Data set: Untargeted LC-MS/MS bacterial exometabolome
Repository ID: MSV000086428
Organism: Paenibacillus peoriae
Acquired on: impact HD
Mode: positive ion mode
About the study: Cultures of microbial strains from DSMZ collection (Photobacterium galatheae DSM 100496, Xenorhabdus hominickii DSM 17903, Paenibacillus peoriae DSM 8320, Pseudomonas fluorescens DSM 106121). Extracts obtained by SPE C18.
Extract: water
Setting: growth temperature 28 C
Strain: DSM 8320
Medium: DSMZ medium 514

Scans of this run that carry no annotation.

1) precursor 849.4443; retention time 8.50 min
104.9494|4.77,
685.4351|100.00,
686.4377|45.70,
687.4390|12.70

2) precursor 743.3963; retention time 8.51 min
495.2607|9.23,
551.3258|12.04,
607.3916|11.84,
663.4509|7.09,
664.4598|4.25,
685.4340|100.00,
686.4379|46.61,
687.4383|8.07

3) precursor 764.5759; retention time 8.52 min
100.0681|9.88,
102.0839|12.54,
685.4357|100.00,
686.4376|31.69,
687.4413|5.30

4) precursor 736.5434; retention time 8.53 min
74.0464|100.00,
186.9693|4.88,
339.0264|11.02,
439.1971|5.25,
495.2649|31.52,
551.3217|46.46,
552.3314|5.25,
597.4893|6.73,
607.3876|30.62,
608.3912|13.01,
609.3878|5.47,
663.4492|37.65,
664.4479|9.91,
665.4584|7.10

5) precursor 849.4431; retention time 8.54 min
186.9674|4.02,
685.4355|100.00,
686.4406|42.36,
687.4410|11.12

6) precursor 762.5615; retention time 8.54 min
83.0393|4.18,
100.0684|24.29,
102.0838|39.75,
495.2591|4.97,
551.3233|5.66,
607.3877|6.04,
685.4349|100.00,
686.4421|14.16

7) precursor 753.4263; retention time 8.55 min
88.0652|23.93,
685.4354|100.00,
686.4415|38.35,
687.4480|5.59

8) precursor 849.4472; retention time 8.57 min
685.4376|100.00,
686.4410|39.21,
687.4439|10.27

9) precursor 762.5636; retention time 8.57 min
100.0685|34.79,
102.0848|30.86,
551.3278|4.21,
607.3951|6.54,
663.4531|7.20,
685.4387|100.00,
686.4429|10.21

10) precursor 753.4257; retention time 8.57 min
88.0658|34.62,
607.3999|5.68,
663.4596|5.63,
685.4386|100.00,
686.4391|40.09,
687.4398|14.83

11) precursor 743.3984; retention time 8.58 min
80.8993|4.83,
551.3255|7.78,
552.3277|4.39,
607.3939|11.55,
663.4557|5.87,
685.4389|100.00,
686.4432|38.53,
687.4462|11.03

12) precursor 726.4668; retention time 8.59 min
685.4393|100.00,
686.4427|46.34,
687.4464|11.27

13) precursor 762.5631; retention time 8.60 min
100.0683|54.79,
101.0714|4.71,
102.0847|39.33,
607.3943|7.29,
663.4577|6.92,
685.4382|100.00,
686.4409|8.48

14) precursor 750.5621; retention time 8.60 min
88.0658|45.70,
551.3251|4.88,
607.4150|4.75,
685.4403|100.00,
686.4432|38.13,
687.4504|8.17,
703.4487|4.14

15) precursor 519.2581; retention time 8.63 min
179.0402|2.29,
193.0613|2.56,
195.0308|1.74,
251.1181|2.40,
253.0917|2.56,
273.0947|1.53,
345.0897|1.83,
382.1833|1.71,
405.2180|1.60,
437.1905|2.13,
517.3659|3.66,
519.2581|100.00

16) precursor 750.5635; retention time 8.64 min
86.0500|7.28,
88.0661|54.00,
89.0696|5.60,
309.1148|4.16,
341.1534|4.10,
495.2610|4.45,
607.3931|7.17,
663.4656|5.32,
685.4385|100.00,
686.4454|31.20,
687.4492|7.34,
748.5925|6.07

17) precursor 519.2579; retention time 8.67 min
102.9712|1.94,
104.9512|3.23,
123.0034|5.69,
137.0206|2.88,
181.0543|1.74,
209.9240|1.89,
251.0681|2.01,
265.0945|1.71,
459.2863|1.94,
461.2025|2.09,
517.2599|2.01,
517.3033|1.89,
517.3679|5.84,
519.2574|100.00

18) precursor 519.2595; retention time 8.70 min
123.0045|1.59,
160.9868|1.93,
195.0703|1.59,
196.9677|2.80,
233.0982|1.91,
237.1357|1.74,
267.0968|1.44,
277.1603|3.20,
315.1681|1.65,
349.1504|2.37,
378.2525|2.37,
459.3379|1.89,
503.2195|1.93,
517.3585|2.63,
517.4706|2.11,
519.2582|100.00

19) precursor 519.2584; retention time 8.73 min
80.8999|1.65,
104.9531|1.85,
123.0055|2.01,
123.0435|1.59,
177.0996|1.48,
179.0373|3.39,
181.0543|2.29,
183.0297|1.76,
186.9680|1.92,
193.0574|2.20,
195.0710|1.45,
221.0905|1.48,
225.0469|1.67,
229.0258|1.63,
277.1277|1.96,
295.1335|1.72,
335.1715|1.67,
391.2375|1.52,
437.1916|1.52,
517.3696|5.57,
517.4755|1.74,
519.2574|100.00

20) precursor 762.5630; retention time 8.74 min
100.0688|100.00,
101.0690|6.63,
102.0848|53.61,
181.0545|5.87,
253.0820|5.55,
407.2243|5.55,
433.2786|6.87,
467.2973|7.48,
551.3392|6.33,
559.5132|7.87,
607.3864|9.26,
608.3955|5.87,
663.4568|17.98,
664.4541|10.80,
685.4390|99.71,
686.4466|9.95,
760.6310|6.71

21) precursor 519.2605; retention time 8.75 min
123.0030|3.77,
181.0505|1.91,
235.1040|1.86,
251.1168|1.89,
267.1024|2.36,
333.1792|1.57,
343.2129|1.74,
349.2595|1.62,
438.2657|1.67,
457.3615|1.57,
463.2791|1.77,
517.2810|2.58,
517.3568|7.87,
517.4220|2.41,
517.4745|3.10,
519.2572|100.00

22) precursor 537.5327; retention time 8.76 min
235.1078|5.09,
249.0888|4.06,
256.2391|4.26,
267.1010|4.18,
281.2781|14.92,
282.2625|100.00,
283.2670|15.34,
284.2764|4.06,
295.1366|5.60,
299.2904|21.62,
300.2963|4.69

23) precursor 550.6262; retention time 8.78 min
196.9667|0.72,
263.1411|0.59,
298.3315|3.30,
299.3489|0.56,
323.1339|0.51,
337.0851|0.71,
550.6266|100.00

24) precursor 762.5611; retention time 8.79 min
100.0682|75.59,
102.0846|62.99,
189.0199|5.71,
217.0538|5.88,
231.0314|5.71,
233.1251|6.04,
239.0988|5.63,
253.0809|7.29,
293.1168|5.80,
347.0961|5.80,
365.1648|6.87,
427.2357|7.12,
473.9869|5.55,
475.0043|5.55,
483.2099|6.21,
495.2605|10.51,
551.3225|12.01,
559.5058|5.55,
579.3082|5.55,
607.3943|12.17,
608.3987|5.80,
663.4469|15.23,
664.4588|6.54,
685.4387|100.00,
759.5021|5.96,
761.0363|7.04

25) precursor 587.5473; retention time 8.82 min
123.0077|3.36,
179.0783|3.70,
181.0551|2.92,
205.0192|2.55,
265.0807|2.55,
318.9035|3.92,
323.1488|2.74,
369.1569|2.92,
525.4295|2.85,
565.9081|2.85,
584.5911|3.18,
585.4557|3.81,
585.5302|10.05,
587.5476|100.00

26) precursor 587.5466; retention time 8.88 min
104.9505|4.84,
123.0033|2.98,
170.9341|3.07,
172.9852|3.41,
180.9359|3.07,
181.0565|6.26,
189.0190|3.15,
197.0522|4.32,
209.0498|2.98,
259.0643|3.37,
295.1031|2.85,
323.1369|3.76,
325.1586|4.71,
329.1442|4.58,
519.2535|4.02,
529.4454|5.18,
565.9079|3.80,
579.9360|4.93,
585.5338|7.43,
587.5483|100.00

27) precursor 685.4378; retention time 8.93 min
685.4372|100.00

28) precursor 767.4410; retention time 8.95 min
102.0840|30.47,
104.9494|5.02,
685.4376|100.00,
686.4408|51.27,
687.4485|12.04,
765.4104|4.98

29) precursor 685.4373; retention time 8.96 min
359.0183|0.58,
685.4377|100.00

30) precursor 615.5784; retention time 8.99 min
104.9497|3.82,
182.0535|2.25,
235.0855|2.19,
251.1084|2.58,
253.1221|2.61,
255.0984|2.68,
311.1375|2.48,
339.1240|2.25,
349.1797|2.16,
358.1859|2.19,
367.1998|2.48,
559.5167|10.28,
560.5151|4.15,
613.3158|2.32,
613.5020|5.09,
613.5637|3.63,
615.5801|100.00

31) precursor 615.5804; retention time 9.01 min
107.9228|1.99,
132.9489|2.19,
186.9712|2.08,
193.0567|2.83,
196.9664|2.47,
209.0520|4.18,
218.9957|1.99,
221.1342|1.85,
279.1413|2.08,
313.1428|3.00,
425.2145|1.88,
443.2128|1.91,
559.5174|6.48,
560.5038|2.16,
573.4470|1.85,
613.3385|6.59,
613.4179|3.87,
613.5080|1.85,
613.5657|1.99,
615.5801|100.00

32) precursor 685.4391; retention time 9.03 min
685.4390|100.00

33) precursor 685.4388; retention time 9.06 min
685.4386|100.00

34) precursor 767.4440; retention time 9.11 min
102.0849|19.98,
211.0696|5.74,
268.9788|5.54,
519.2631|8.78,
685.4373|100.00,
686.4431|52.29,
687.4489|11.16,
765.4318|7.71

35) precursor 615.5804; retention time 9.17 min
104.9505|1.44,
122.9980|1.14,
132.9502|2.29,
181.0554|1.29,
184.8587|2.29,
185.8598|1.20,
186.9701|2.17,
196.9714|1.50,
228.9647|1.65,
254.9671|1.40,
273.1295|1.12,
284.7957|1.17,
321.2256|1.19,
341.1468|1.19,
612.4212|1.14,
613.3456|5.51,
613.5581|1.89,
615.5805|100.00

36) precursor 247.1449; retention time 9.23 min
65.9772|4.39,
104.9508|12.41,
107.0194|15.34,
107.9244|8.34,
124.0265|5.73,
124.0493|100.00,
125.0521|7.76,
139.0156|4.71,
148.0524|43.29,
164.9763|4.97,
165.0850|12.16,
184.8599|7.83

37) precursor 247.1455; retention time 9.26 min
104.9522|4.15,
107.0157|4.91,
107.9252|6.27,
124.0477|100.00,
125.0512|9.39,
148.0531|31.20,
165.0829|16.61,
184.8590|7.23

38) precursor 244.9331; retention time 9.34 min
80.9011|7.09,
83.0119|4.65,
104.9466|5.60,
107.0180|8.73,
124.0484|100.00,
125.0512|5.02,
148.0525|39.77,
165.0829|13.20,
184.8585|5.99

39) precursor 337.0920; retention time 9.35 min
90.9305|7.76,
104.9499|100.00,
172.9497|13.70,
184.8609|6.18,
186.9675|33.59,
254.9639|7.03,
337.0916|4.05

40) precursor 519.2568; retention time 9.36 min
64.9252|5.12,
104.9492|41.77,
105.9559|8.78,
106.9528|4.10,
107.9244|6.37,
128.9139|7.22,
140.0331|4.03,
172.9489|5.49,
184.8612|6.71,
186.9674|58.59,
187.9709|10.82,
188.9395|4.78,
188.9718|6.92,
204.9118|7.22,
206.9086|3.73,
206.9646|5.73,
214.9417|13.18,
228.9605|34.28,
229.9630|5.39,
244.9369|3.52,
254.9576|5.93,
268.9804|25.76,
269.9816|9.01,
271.9532|3.52,
288.9741|7.32,
353.0776|8.31,
357.1375|5.69,
519.2582|100.00

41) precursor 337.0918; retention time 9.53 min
90.9300|7.98,
104.9495|100.00,
172.9514|7.70,
186.9674|26.68,
337.0909|19.90

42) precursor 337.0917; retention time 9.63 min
98.9304|33.69,
116.9464|14.77,
134.9597|12.02,
152.9732|18.53,
154.9309|6.93,
185.9202|5.84,
198.9659|6.08,
208.9381|7.46,
212.9286|6.79,
215.9602|7.27,
228.8716|6.08,
234.9386|7.51,
246.8842|11.54,
248.8802|5.32,
250.9529|14.01,
252.9503|16.35,
256.9439|13.82,
270.8862|4.99,
270.9590|4.94,
271.8894|4.89,
274.9569|28.74,
288.8990|12.73,
290.9011|8.79,
292.9684|100.00,
293.9737|6.56,
303.8871|6.60,
310.9799|5.18,
337.0917|36.67

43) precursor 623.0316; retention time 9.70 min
289.9276|4.65,
331.9414|7.32,
351.9479|5.09,
393.9600|11.60,
413.9692|8.93,
415.9655|8.32,
455.9825|13.27,
457.9755|5.04,
475.9904|12.48,
477.9846|23.87,
540.0034|76.21,
541.0081|8.10,
558.0153|24.00,
623.0328|100.00

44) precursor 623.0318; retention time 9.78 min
289.9268|4.19,
331.9405|6.97,
351.9472|4.04,
353.9440|4.27,
393.9600|15.32,
413.9675|8.47,
415.9632|10.19,
455.9816|11.93,
475.9880|15.34,
477.9847|24.55,
478.9850|3.64,
540.0036|75.19,
541.0104|8.86,
558.0150|21.97,
623.0323|100.00

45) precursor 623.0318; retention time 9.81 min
289.9267|4.31,
331.9393|9.95,
351.9484|7.81,
393.9603|16.86,
413.9695|11.31,
415.9639|11.92,
455.9789|15.14,
457.9756|5.21,
475.9855|18.62,
477.9839|36.16,
478.9852|3.57,
540.0032|81.38,
541.0062|12.36,
558.0146|31.51,
623.0323|100.00
